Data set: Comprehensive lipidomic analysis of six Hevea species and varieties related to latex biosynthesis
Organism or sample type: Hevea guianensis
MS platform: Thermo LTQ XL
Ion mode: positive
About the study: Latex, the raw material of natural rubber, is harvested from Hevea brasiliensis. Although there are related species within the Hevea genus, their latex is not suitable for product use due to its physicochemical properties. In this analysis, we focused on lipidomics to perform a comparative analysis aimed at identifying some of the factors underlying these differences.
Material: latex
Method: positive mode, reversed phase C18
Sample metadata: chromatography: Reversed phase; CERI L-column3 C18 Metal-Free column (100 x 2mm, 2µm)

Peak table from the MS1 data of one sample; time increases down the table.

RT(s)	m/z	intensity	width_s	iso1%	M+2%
1185	552.3	2.6e4	16	-	-
1185	663.6	2.5e4	11	-	-
1185	663.6	2.2e4	11	-	-
1185	663.5	2.2e4	15	-	-
1185	736.5	2.2e4	16	34	-
1185	663.6	1.9e4	11	-	-
1185	663.6	1.8e4	11	-	-
1185	723.5	1.6e4	24	-	-
1185	495.3	1.6e4	11	-	-
1185	1129.9	1.4e4	27	-	-
1185	750.5	1.2e4	16	-	-
1185	663.2	9.1e3	16	-	-
1185	663.2	9.0e3	16	-	-
1185	1106.7	8.9e3	20	-	-
1185	663.2	8.8e3	16	-	-
1185	1146.6	8.6e3	20	-	-
1185	519.2	7.4e3	29	-	-
1185	708.4	7.0e3	15	-	-
1185	359.0	6.4e3	20	-	-
1188	664.5	2.0e6	15	32	4
1188	663.4	3.2e4	15	-	-
1188	663.4	2.5e4	15	-	-
1188	663.3	1.9e4	24	-	-
1188	1258.6	9.0e3	172	-	-
1188	736.5	7.0e3	19	-	-
1192	838.6	1.9e4	16	51	-
1192	816.7	1.4e4	16	-	-
1213	341.1	6.2e3	60	-	-
1220	664.5	3.0e5	19	23	4
1220	605.5	1.6e4	15	33	-
1224	685.4	2.7e4	24	51	-
1232	852.7	9.4e3	15	75	-
1232	830.7	7.2e3	15	-	-
1232	668.6	5.8e3	15	-	-
1243	598.6	6.8e3	9	-	-
1251	742.6	5.5e3	46	63	-
1255	565.6	9.2e3	13	43	-
1265	866.7	4.4e4	20	58	15
1265	844.7	4.4e4	15	49	-
1265	682.6	2.9e4	20	27	-
1265	882.6	7.0e3	20	-	-
1273	1010.5	9.3e3	92	-	-
1273	299.1	6.1e3	64	-	-
1278	503.1	7.0e3	27	-	-
1278	595.2	6.6e3	177	-	-
1278	758.2	6.1e3	15	-	-
1282	784.7	9.1e3	21	59	-
1282	761.6	6.8e3	14	-	-
1285	756.6	9.9e3	21	-	-
1285	551.5	7.4e3	30	38	-
1285	671.5	6.4e3	21	-	-
1285	415.0	5.8e3	134	-	-
1289	848.7	1.3e4	17	48	-
1292	808.7	7.4e3	14	-	-
1292	1259.6	7.2e3	233	-	-
1292	826.7	6.9e3	21	-	-
1292	497.2	6.8e3	89	-	-
1295	419.4	1.2e4	17	-	-
1299	475.4	1.1e4	20	-	-
1302	880.7	8.8e3	17	57	-
1302	858.7	8.4e3	19	-	-
1302	696.6	7.0e3	17	-	-
1306	649.6	6.0e3	14	-	-
1313	908.7	6.1e3	11	60	-
1315	497.2	7.2e3	97	-	-
1320	900.7	7.0e3	10	-	-
1328	673.6	1.2e4	16	-	-
1328	359.0	5.9e3	145	-	-
1332	894.7	1.3e4	18	57	-
1332	832.2	1.2e4	12	72	-
1332	355.1	1.2e4	107	-	-
1332	872.7	1.1e4	18	-	-
1332	682.6	1.0e4	16	56	-
1332	341.1	8.5e3	59	-	-
1332	710.7	8.2e3	12	46	-
1336	281.1	5.8e3	95	-	-
1342	880.7	8.6e3	18	-	-
1342	519.2	5.7e3	198	-	-
1346	889.7	2.7e4	18	62	13
1346	912.7	2.0e4	18	-	-
1346	807.2	1.3e4	158	54	-
1346	867.7	1.2e4	18	67	-
1346	905.6	1.1e4	18	67	-
1346	884.7	1.1e4	18	-	-
1346	1011.5	6.4e3	198	-	-
1351	570.4	1.6e4	22	-	-
1351	812.7	1.3e4	18	51	-
1351	784.7	9.7e3	22	52	-
1351	789.6	6.6e3	22	81	-
1355	813.2	6.0e3	151	-	-
1363	685.7	8.7e3	15	-	-
1363	706.6	8.5e3	15	-	-
1367	881.7	1.1e4	19	-	-
1367	903.7	9.5e3	24	-	-
1367	835.6	6.4e3	40	-	-
1374	397.4	9.1e3	24	-	-
1378	861.7	4.9e4	19	60	17
1378	856.7	4.4e4	16	55	13
1378	884.7	3.2e4	24	58	17
1378	877.6	1.8e4	16	65	-
1378	1010.5	1.0e4	117	-	-
1378	727.5	7.0e3	16	52	-
1378	341.1	6.8e3	21	-	-
1378	772.6	5.6e3	16	-	-
1382	906.3	1.7e4	12	77	-
1382	429.1	1.1e4	29	25	-
1382	1004.3	6.6e3	62	-	-
1386	882.7	1.2e4	21	56	-
1386	904.7	1.1e4	12	-	-
1391	716.2	8.0e3	272	-	-
1391	884.3	6.1e3	146	-	-
1391	532.4	5.9e3	25	-	-
1391	762.3	5.5e3	43	-	-
1399	649.5	2.3e5	14	-	-
1401	647.4	2.1e5	6	25	-
1401	223.1	6.1e3	224	-	-
1403	648.4	6.9e4	7	-	-
1403	648.4	5.0e4	11	-	-
1403	648.3	3.0e4	14	-	-
1403	703.6	1.9e4	14	-	-
1405	647.5	1.5e7	5	0	11
1405	648.5	6.3e6	5	25	-
1405	647.2	3.3e4	18	59	-
1405	647.1	2.9e4	15	66	-
1405	355.2	2.4e4	7	-	-
1405	648.1	2.3e4	7	51	-
1405	647.8	2.2e4	15	-	-
1405	648.0	1.9e4	10	61	-
1405	648.2	1.9e4	14	61	-
1405	647.0	1.7e4	14	-	-
1405	646.8	1.5e4	11	-	-
1405	1146.6	1.1e4	18	-	-
1405	646.8	9.9e3	14	-	-
1405	647.5	1.4e7	4	0	11
1405	648.5	6.4e6	4	25	4
1405	347.2	4.5e4	15	-	-
1405	663.5	4.1e4	37	45	-
1405	647.8	2.8e4	10	57	-
1405	647.8	2.6e4	15	61	-
1405	648.0	2.1e4	7	57	-
1405	708.5	1.8e4	26	-	-
1405	647.0	1.7e4	11	-	-
1405	459.3	1.7e4	10	-	-
1406	647.5	1.4e7	4	0	11
1406	648.5	6.2e6	4	25	4
1406	647.7	4.5e4	11	35	-
1406	647.7	4.0e4	15	40	-
1406	647.7	3.8e4	15	42	-
1406	647.7	3.6e4	11	45	-
1406	647.7	3.6e4	11	45	-
1406	591.4	3.4e4	15	52	-
1406	647.8	3.3e4	10	48	-
1406	647.7	3.2e4	15	49	-
1406	403.2	3.2e4	15	-	-
1406	647.8	2.7e4	15	59	-
1406	647.8	2.7e4	7	59	-
1406	647.8	2.7e4	11	60	-
1406	647.7	2.7e4	11	60	-
1406	647.9	2.7e4	8	60	-
1406	647.1	2.5e4	14	-	-
1406	647.8	2.2e4	11	-	-
1406	647.9	2.2e4	12	-	-
1406	239.1	1.9e4	22	-	-
1406	646.9	1.5e4	14	-	-
1406	646.8	1.4e4	11	-	-
1406	646.9	1.1e4	14	-	-
1406	646.8	1.1e4	11	-	-
1406	427.3	6.0e3	19	-	-
1407	648.5	6.8e6	7	22	4
1407	647.3	3.3e4	18	65	-
1407	647.2	3.0e4	18	63	-
1407	647.2	2.9e4	18	66	-
1407	647.2	2.8e4	18	-	-
1407	355.2	2.7e4	11	-	-
1407	647.8	2.7e4	11	60	-
1407	1129.9	2.4e4	18	-	-
1407	501.3	2.3e4	15	-	-
1407	648.0	2.3e4	6	51	-
1407	648.2	2.2e4	15	54	-
1407	648.2	2.2e4	14	54	-
1407	647.1	2.2e4	18	-	-
1407	648.2	2.0e4	14	58	-
1407	647.1	2.0e4	18	-	-
1407	647.0	1.9e4	15	-	-
1407	647.0	1.6e4	18	-	-
1407	646.9	1.6e4	11	-	-
1407	1106.7	1.4e4	18	-	-
1407	646.9	1.3e4	11	-	-
1407	646.9	1.2e4	14	-	-
1407	646.7	8.9e3	7	-	-
1407	646.5	7.8e3	7	-	-
1407	646.6	7.5e3	10	-	-
1409	647.5	1.5e7	11	0	10
1413	648.5	3.4e6	14	-	-
1413	968.8	2.6e4	15	-	-
1413	940.7	2.6e4	15	45	-
1417	647.5	3.6e6	17	-	-
1420	863.7	6.2e4	19	64	18
1420	858.7	4.9e4	19	59	-
1420	818.7	2.1e4	15	54	-
